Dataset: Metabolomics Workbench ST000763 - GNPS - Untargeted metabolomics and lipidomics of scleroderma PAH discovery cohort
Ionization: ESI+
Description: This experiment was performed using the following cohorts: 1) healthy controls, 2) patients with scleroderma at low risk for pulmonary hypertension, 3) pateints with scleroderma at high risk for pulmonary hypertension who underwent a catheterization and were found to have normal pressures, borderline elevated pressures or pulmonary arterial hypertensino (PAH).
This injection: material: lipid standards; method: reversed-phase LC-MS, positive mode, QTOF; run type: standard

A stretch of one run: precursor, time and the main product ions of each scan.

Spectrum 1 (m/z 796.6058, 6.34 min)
579.536; 100%
796.603; 81%
580.535; 4%
262.053; 4%
327.288; 3%
198.976; 2%
263.057; 1%
737.465; 1%
722.457; 1%

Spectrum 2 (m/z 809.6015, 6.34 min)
809.599; 100%
722.479; 14%
579.535; 7%
764.552; 4%
59.063; 3%
184.072; 3%
721.477; 1%
739.567; 1%
539.250; 1%

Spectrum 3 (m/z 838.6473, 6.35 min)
838.658; 100%
780.547; 56%
579.537; 22%
580.551; 19%
821.487; 18%
721.477; 10%
681.505; 5%
88.111; 5%
740.582; 5%
778.560; 4%

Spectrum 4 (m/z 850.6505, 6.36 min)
790.501; 100%
850.655; 19%
579.536; 8%
730.429; 6%
789.495; 5%
680.486; 3%
739.585; 3%
581.525; 2%
734.469; 2%
790.389; 1%

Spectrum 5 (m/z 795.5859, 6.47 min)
579.534; 100%
795.591; 13%
700.272; 9%
778.553; 9%
778.581; 4%
198.975; 2%
760.368; 2%
730.334; 1%
699.257; 1%

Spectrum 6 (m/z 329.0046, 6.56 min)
98.986; 100%
329.006; 74%
252.995; 47%
174.992; 41%
176.991; 18%
250.998; 17%
80.974; 12%
176.983; 5%
128.968; 2%

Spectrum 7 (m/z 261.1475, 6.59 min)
98.976; 100%
160.036; 36%
99.980; 24%
141.004; 23%
140.002; 23%
201.065; 22%
201.099; 21%
159.033; 20%
159.996; 18%
159.001; 10%

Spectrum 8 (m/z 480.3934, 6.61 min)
480.398; 100%
88.114; 52%
89.117; 17%
463.393; 9%
88.076; 3%
90.122; 3%

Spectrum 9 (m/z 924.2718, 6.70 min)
924.268; 100%
355.070; 30%
371.101; 26%
429.088; 24%
445.119; 17%
889.235; 11%
341.019; 9%
281.052; 7%
519.135; 4%
266.998; 3%

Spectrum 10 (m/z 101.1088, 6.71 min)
101.109; 100%
59.064; 47%
56.060; 14%
84.090; 13%
55.056; 8%
83.089; 4%
60.049; 4%
84.100; 2%

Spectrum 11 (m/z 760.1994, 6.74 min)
760.198; 100%
371.100; 35%
355.069; 26%
184.073; 23%
429.089; 11%
281.048; 11%
223.062; 8%
445.122; 6%
266.998; 4%
341.018; 4%

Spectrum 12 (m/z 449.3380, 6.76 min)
449.337; 100%
59.063; 60%
389.019; 1%
366.203; 1%
311.002; 1%
84.080; 1%
328.990; 1%
303.010; 1%

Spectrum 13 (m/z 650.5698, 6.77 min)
650.569; 100%
88.113; 57%
563.409; 43%
551.517; 6%
263.256; 5%
184.077; 4%
563.328; 3%

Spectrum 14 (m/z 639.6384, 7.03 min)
639.640; 100%
534.525; 52%
88.114; 50%
264.268; 19%
552.535; 18%
516.517; 4%
282.279; 3%
252.269; 2%
504.518; 1%

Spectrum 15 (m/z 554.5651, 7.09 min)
536.532; 100%
265.273; 44%
264.270; 27%
266.276; 23%
518.520; 12%
283.283; 6%
253.273; 5%
534.526; 4%
506.522; 4%
284.288; 3%

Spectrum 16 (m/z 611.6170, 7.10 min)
59.064; 100%
534.524; 82%
264.270; 39%
552.535; 29%
535.527; 21%
516.514; 13%
60.065; 9%
282.280; 5%
265.269; 5%
553.553; 5%

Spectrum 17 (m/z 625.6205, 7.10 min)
625.624; 100%
534.524; 77%
264.271; 32%
552.543; 21%
74.099; 17%
516.523; 7%
282.285; 6%
252.274; 3%
504.519; 2%
552.509; 1%

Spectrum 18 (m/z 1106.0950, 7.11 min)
535.529; 100%
534.526; 56%
536.532; 51%
553.540; 49%
552.537; 27%
554.543; 26%
264.269; 9%
265.272; 5%
517.517; 5%
516.516; 3%

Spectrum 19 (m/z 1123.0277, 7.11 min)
847.272; 100%
1123.042; 83%
571.507; 12%
847.787; 4%
575.519; 4%
535.509; 3%
847.754; 3%
535.539; 2%
536.547; 2%
534.521; 2%

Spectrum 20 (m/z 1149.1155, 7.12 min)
534.524; 100%
552.535; 77%
1149.120; 14%
1104.059; 12%
597.596; 10%
264.269; 7%
516.510; 6%
504.513; 1%

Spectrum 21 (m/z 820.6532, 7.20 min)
762.601; 100%
820.655; 17%
184.073; 13%
760.504; 1%

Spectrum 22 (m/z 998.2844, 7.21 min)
998.290; 100%
429.095; 25%
503.099; 21%
355.069; 13%
371.102; 13%
341.019; 11%
445.115; 9%
963.223; 8%
963.271; 8%
445.141; 5%

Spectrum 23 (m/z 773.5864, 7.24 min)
762.600; 100%
184.074; 18%
773.591; 18%
725.507; 15%
601.515; 13%
579.529; 3%
763.599; 3%
730.431; 2%
146.982; 1%
492.339; 1%

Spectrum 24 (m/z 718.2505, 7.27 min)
579.536; 100%
184.073; 74%
543.190; 39%
185.075; 25%
623.303; 11%
358.972; 8%
290.942; 8%

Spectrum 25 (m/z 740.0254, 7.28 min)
740.028; 100%
579.534; 21%
580.539; 19%
586.219; 14%
543.184; 5%
445.197; 5%
587.237; 3%
587.207; 3%
629.260; 3%
583.387; 3%

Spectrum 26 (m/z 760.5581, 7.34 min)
760.550; 100%
579.534; 24%
492.345; 8%
739.027; 4%
715.457; 3%
603.899; 3%
628.272; 3%
445.201; 3%
758.499; 3%
671.314; 3%

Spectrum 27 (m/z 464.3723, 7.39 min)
74.100; 100%
447.114; 22%
341.009; 9%
431.084; 5%

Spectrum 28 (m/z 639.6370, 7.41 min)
639.639; 100%
534.530; 32%
88.114; 25%
538.397; 8%
397.306; 5%
552.539; 5%
264.273; 4%
311.304; 4%
534.442; 2%

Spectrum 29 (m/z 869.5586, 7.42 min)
869.559; 100%
784.581; 74%
725.514; 12%
601.512; 6%
579.539; 3%
809.450; 1%

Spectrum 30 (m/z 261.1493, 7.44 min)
98.976; 100%
140.002; 30%
159.035; 22%
99.980; 19%
160.037; 16%
158.996; 14%
201.066; 14%
141.005; 14%
160.000; 14%
220.098; 10%

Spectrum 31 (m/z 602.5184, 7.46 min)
602.519; 100%
88.113; 39%
88.078; 2%
525.208; 1%
482.176; 1%

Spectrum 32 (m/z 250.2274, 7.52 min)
250.227; 100%
166.136; 56%
208.179; 46%
124.086; 41%
123.079; 7%
215.118; 7%
97.067; 3%
166.065; 2%

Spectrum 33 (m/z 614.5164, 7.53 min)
614.515; 100%
100.113; 28%
563.342; 17%
579.382; 14%
597.451; 11%
532.345; 8%
281.017; 7%
597.360; 6%
597.385; 3%
473.267; 3%

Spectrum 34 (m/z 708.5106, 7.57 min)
708.513; 100%
663.452; 71%
607.392; 38%
495.266; 24%
551.328; 22%
439.204; 6%
327.080; 2%
383.146; 2%
706.268; 1%

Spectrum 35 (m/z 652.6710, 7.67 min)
652.672; 100%
88.114; 21%
565.565; 17%
535.525; 6%
282.278; 4%
265.278; 2%
553.544; 2%
264.277; 2%
299.310; 2%
310.314; 1%

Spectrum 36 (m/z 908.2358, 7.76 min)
908.235; 100%
371.100; 27%
355.069; 25%
445.119; 22%
429.091; 14%
341.020; 10%
281.051; 9%
297.084; 5%
266.997; 5%
503.098; 3%

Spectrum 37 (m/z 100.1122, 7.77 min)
55.058; 100%
100.114; 100%
83.087; 71%
58.068; 3%
53.043; 2%
55.084; 1%

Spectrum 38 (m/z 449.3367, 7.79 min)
449.341; 100%
59.063; 59%
348.199; 2%
59.084; 1%
366.129; 1%
350.334; 1%
323.205; 1%
301.122; 1%
352.161; 1%

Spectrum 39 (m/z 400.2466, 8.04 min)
88.113; 100%
400.249; 64%
74.099; 12%
339.970; 8%
271.150; 7%
341.181; 6%
279.929; 5%
339.989; 4%
383.272; 4%
300.167; 3%

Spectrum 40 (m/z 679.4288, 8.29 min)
511.244; 100%
679.430; 95%
567.302; 39%
623.368; 35%
455.178; 18%
399.114; 5%
581.544; 5%
343.055; 3%
581.520; 1%
677.245; 1%

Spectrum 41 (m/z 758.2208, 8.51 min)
758.223; 100%
281.051; 17%
503.108; 12%
429.089; 9%
341.018; 8%
355.070; 5%
415.037; 5%
221.085; 3%
147.065; 2%
326.966; 2%

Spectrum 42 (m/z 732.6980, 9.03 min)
732.698; 100%
88.113; 14%
715.515; 2%
547.336; 2%
645.592; 1%
715.594; 1%
672.622; 1%
672.805; 1%
630.529; 1%

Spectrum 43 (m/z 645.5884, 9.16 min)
640.625; 100%
463.390; 91%
281.189; 64%
98.985; 47%
183.208; 44%
85.106; 14%
460.293; 13%
71.088; 12%
99.120; 11%
57.072; 10%

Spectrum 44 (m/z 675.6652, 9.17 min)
640.627; 100%
360.351; 33%
642.666; 15%
675.664; 8%
658.638; 6%
642.287; 3%
638.586; 2%
281.284; 2%
642.087; 2%
641.686; 2%

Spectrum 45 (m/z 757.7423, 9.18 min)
757.743; 100%
100.113; 31%
697.589; 22%
337.242; 8%
338.245; 7%
83.087; 2%
696.584; 1%
397.292; 1%
55.057; 1%
416.309; 1%

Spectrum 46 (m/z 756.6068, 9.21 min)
756.605; 100%
696.584; 35%
337.241; 22%
397.291; 2%
416.309; 2%
636.527; 1%
100.114; 1%
360.352; 1%

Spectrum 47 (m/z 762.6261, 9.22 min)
680.617; 100%
184.073; 17%
702.596; 7%
343.260; 2%

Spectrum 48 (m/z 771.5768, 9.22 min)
771.582; 100%
711.562; 19%
640.622; 12%
431.278; 8%
753.554; 7%
352.217; 6%
360.357; 4%
706.460; 4%
352.230; 3%
664.375; 2%

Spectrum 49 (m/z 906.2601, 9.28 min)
906.258; 100%
429.089; 18%
355.070; 12%
341.017; 6%
281.051; 4%
221.085; 4%
503.106; 2%
207.032; 1%
889.233; 1%
415.037; 1%

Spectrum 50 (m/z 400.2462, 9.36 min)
88.114; 100%
400.251; 60%
339.975; 18%
74.099; 11%
383.277; 6%
279.941; 5%
88.078; 4%
220.918; 4%
339.938; 2%
271.155; 2%

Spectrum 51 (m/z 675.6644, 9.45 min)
640.629; 100%
360.353; 14%
675.665; 11%
658.638; 2%

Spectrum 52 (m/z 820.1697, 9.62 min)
820.170; 100%
515.709; 29%
516.716; 25%
611.878; 20%
517.724; 14%
612.886; 12%
613.895; 3%
514.705; 3%
518.732; 2%
610.860; 1%

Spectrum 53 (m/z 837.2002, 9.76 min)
837.207; 100%
532.746; 40%
533.750; 26%
612.886; 24%
613.894; 10%
531.738; 5%
534.760; 2%
611.884; 2%
614.894; 1%
530.734; 1%

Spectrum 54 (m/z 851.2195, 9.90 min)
851.217; 100%
547.765; 22%
546.759; 19%
548.773; 16%
610.872; 16%
611.877; 11%
549.780; 8%
612.883; 5%
545.756; 1%
613.890; 1%

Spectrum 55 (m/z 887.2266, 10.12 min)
582.840; 100%
581.836; 56%
614.896; 56%
613.892; 27%
583.842; 6%
580.830; 4%
615.899; 3%
612.886; 2%

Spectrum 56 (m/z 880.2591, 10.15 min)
880.258; 100%
575.799; 16%
576.809; 14%
577.811; 12%
609.865; 9%
607.855; 8%
578.812; 8%
608.861; 8%
610.872; 7%
579.820; 6%

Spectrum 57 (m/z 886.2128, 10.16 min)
581.834; 100%
613.890; 50%
886.215; 29%
580.826; 10%
582.841; 8%
614.898; 4%
612.880; 4%
883.456; 2%

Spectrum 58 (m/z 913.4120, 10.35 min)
609.867; 100%
608.861; 90%
610.873; 86%
611.880; 62%
612.886; 39%
613.892; 17%
607.855; 9%
614.895; 2%
910.401; 2%

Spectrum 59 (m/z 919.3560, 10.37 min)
919.352; 100%
614.894; 86%
613.891; 68%
615.902; 15%
612.887; 10%
916.415; 2%

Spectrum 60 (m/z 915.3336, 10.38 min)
915.330; 100%
611.878; 68%
610.872; 65%
612.885; 49%
613.891; 22%
609.866; 10%
614.894; 3%
912.404; 1%

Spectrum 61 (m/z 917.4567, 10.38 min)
612.884; 100%
613.890; 75%
611.880; 27%
614.896; 19%
610.877; 3%
914.416; 2%
615.899; 2%
610.929; 1%

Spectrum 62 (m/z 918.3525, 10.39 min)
613.890; 100%
918.348; 95%
612.885; 30%
614.898; 30%
611.892; 3%
615.897; 2%
915.416; 2%

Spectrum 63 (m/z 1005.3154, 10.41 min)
923.303; 100%
1005.301; 79%
920.289; 28%
920.338; 2%
652.865; 1%
634.858; 1%
921.288; 1%

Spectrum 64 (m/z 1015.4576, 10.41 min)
116.145; 100%
1015.465; 93%
955.248; 47%
914.326; 38%
116.111; 34%
955.285; 31%
921.258; 31%
115.091; 30%
613.879; 25%
955.405; 24%

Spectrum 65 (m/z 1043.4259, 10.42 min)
983.326; 100%
983.298; 95%
983.236; 67%
925.296; 59%
102.089; 51%
672.845; 50%
613.900; 45%
923.347; 44%
1008.700; 43%
1002.277; 37%

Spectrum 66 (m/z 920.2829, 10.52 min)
920.292; 100%
615.899; 14%
614.896; 12%
613.892; 5%
616.901; 1%

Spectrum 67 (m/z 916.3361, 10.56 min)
916.340; 100%
611.879; 38%
612.884; 36%
613.891; 12%
610.871; 3%
614.890; 1%

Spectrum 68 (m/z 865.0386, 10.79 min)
579.536; 100%
829.681; 6%
580.548; 2%
88.114; 2%

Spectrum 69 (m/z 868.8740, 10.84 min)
581.539; 100%
580.536; 96%
579.534; 46%
253.253; 2%
866.040; 2%
254.255; 2%

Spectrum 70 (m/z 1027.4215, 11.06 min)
634.933; 100%
1027.426; 92%
635.940; 16%
760.010; 10%
633.928; 8%
633.901; 5%
632.911; 4%
902.336; 3%
552.850; 2%
535.831; 1%

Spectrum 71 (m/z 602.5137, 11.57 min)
602.517; 100%
88.113; 48%
525.216; 5%
88.076; 1%
537.263; 1%

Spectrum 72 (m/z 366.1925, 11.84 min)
279.093; 100%
88.114; 43%
366.197; 38%
201.045; 15%
331.957; 6%
223.112; 4%
296.919; 4%
263.016; 3%
261.998; 2%
314.929; 2%

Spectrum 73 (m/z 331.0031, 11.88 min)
331.002; 100%
98.985; 73%
314.146; 41%
262.980; 38%
252.998; 27%
176.992; 21%
149.023; 20%
248.967; 19%
150.028; 17%
174.997; 14%

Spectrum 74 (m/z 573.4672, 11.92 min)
573.463; 100%
59.062; 23%
513.183; 7%
88.113; 5%
513.240; 5%
453.189; 3%
538.334; 1%
455.231; 1%

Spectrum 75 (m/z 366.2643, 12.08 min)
279.093; 100%
88.114; 65%
366.267; 18%
201.046; 11%
223.108; 3%
282.187; 3%
331.250; 3%
324.199; 2%
263.019; 2%
331.953; 1%

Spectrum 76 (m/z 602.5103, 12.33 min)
88.114; 100%
525.219; 13%
88.078; 2%
555.271; 2%

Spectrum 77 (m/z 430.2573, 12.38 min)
102.129; 100%
88.114; 95%
344.983; 39%
262.974; 25%
100.115; 16%
325.969; 9%
369.963; 5%
249.895; 4%
325.917; 2%

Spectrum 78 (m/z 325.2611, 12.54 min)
88.114; 100%
264.985; 79%
325.259; 68%
222.976; 13%
208.171; 12%
223.112; 10%
127.087; 9%
242.187; 8%
240.168; 8%
223.982; 8%

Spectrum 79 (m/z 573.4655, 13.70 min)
573.465; 100%
59.064; 23%
455.220; 8%
513.178; 7%
261.112; 3%
522.284; 1%

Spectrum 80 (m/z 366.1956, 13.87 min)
279.094; 100%
88.114; 42%
366.200; 29%
201.047; 16%
263.018; 6%
331.958; 4%
306.007; 3%
296.918; 3%
314.926; 2%
223.110; 1%

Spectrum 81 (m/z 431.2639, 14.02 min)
378.921; 100%
370.933; 46%
371.002; 33%
88.114; 32%
349.198; 31%
396.931; 30%
102.130; 30%
348.995; 26%
326.919; 25%
266.986; 25%

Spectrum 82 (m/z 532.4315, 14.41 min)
515.413; 100%
329.214; 38%
532.439; 34%
143.016; 29%
515.359; 5%
115.023; 4%
89.007; 3%
55.021; 3%
403.231; 2%
161.027; 2%

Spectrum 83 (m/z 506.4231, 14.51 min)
116.143; 100%
506.418; 57%
88.114; 29%
471.223; 10%
102.126; 5%
453.208; 2%
200.937; 2%

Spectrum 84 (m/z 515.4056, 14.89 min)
515.411; 100%
455.221; 56%
329.216; 32%
437.208; 29%
143.017; 27%
413.273; 9%
88.112; 6%
414.267; 5%
115.022; 4%
55.021; 3%

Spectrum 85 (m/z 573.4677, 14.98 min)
573.466; 100%
59.063; 18%
513.187; 5%
455.228; 4%
453.189; 4%
513.219; 1%

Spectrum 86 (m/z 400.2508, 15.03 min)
88.114; 100%
400.249; 57%
339.970; 13%
74.099; 7%
271.154; 4%
383.283; 4%
279.933; 3%
341.174; 3%
220.922; 3%
88.079; 2%

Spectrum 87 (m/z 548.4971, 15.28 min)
475.414; 100%
419.353; 87%
548.503; 87%
149.060; 40%
167.070; 21%
107.049; 19%
531.477; 15%
163.113; 6%
219.173; 4%
88.115; 3%

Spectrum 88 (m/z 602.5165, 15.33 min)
602.516; 100%
88.114; 50%
525.219; 4%
555.267; 3%
88.077; 2%
89.060; 1%

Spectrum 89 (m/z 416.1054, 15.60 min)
88.113; 100%
235.896; 10%
380.920; 9%
355.880; 7%
355.923; 7%
311.933; 6%
295.945; 6%
357.946; 5%
128.953; 4%
330.970; 4%

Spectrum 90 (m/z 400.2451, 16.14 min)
88.114; 100%
400.249; 57%
339.967; 24%
74.098; 12%
279.934; 7%
257.967; 4%
271.151; 4%
339.912; 3%
88.077; 3%
256.964; 2%

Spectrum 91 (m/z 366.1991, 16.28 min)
279.094; 100%
88.114; 42%
366.201; 31%
201.046; 12%
263.019; 4%
305.947; 3%
331.253; 3%
296.916; 2%
261.996; 2%
245.919; 2%

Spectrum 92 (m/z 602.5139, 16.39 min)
602.517; 100%
88.113; 56%
525.219; 3%
555.265; 2%
88.076; 2%
537.255; 1%
482.223; 1%

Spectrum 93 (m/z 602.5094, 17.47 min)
602.517; 100%
88.114; 55%
525.217; 3%
88.080; 2%
537.252; 1%
585.316; 1%

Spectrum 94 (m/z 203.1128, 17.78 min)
82.999; 100%
143.056; 89%
101.009; 72%
203.112; 48%
143.018; 28%
101.952; 17%
60.050; 13%
102.955; 12%
102.130; 7%
125.030; 5%

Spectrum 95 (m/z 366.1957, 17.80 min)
279.094; 100%
88.114; 26%
366.200; 24%
296.918; 17%
314.926; 14%
201.050; 11%
286.893; 9%
331.962; 8%
331.945; 6%
305.964; 6%

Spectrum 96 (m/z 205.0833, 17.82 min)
164.923; 100%
169.968; 87%
118.087; 85%
187.993; 77%
127.956; 76%
170.969; 71%
186.989; 59%
145.057; 50%
128.954; 33%
149.025; 31%

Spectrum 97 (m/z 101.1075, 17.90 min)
101.110; 100%
59.064; 30%
84.092; 14%
56.062; 13%
55.058; 8%
60.046; 1%
59.084; 1%
83.087; 1%
60.052; 1%

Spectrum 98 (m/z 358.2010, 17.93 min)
341.093; 100%
256.965; 24%
358.203; 16%
152.062; 4%
256.871; 4%
136.922; 4%
149.021; 3%
196.984; 3%
316.921; 3%
313.147; 3%

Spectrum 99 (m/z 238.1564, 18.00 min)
238.158; 100%
136.922; 88%
196.141; 37%
98.976; 27%
221.152; 27%
196.104; 27%
160.034; 26%
88.114; 21%
84.079; 18%
220.055; 14%

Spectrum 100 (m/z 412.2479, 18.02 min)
412.248; 100%
100.114; 80%
351.963; 11%
395.196; 9%
88.117; 7%
351.906; 6%
83.087; 6%
323.931; 4%
279.100; 4%
262.038; 4%
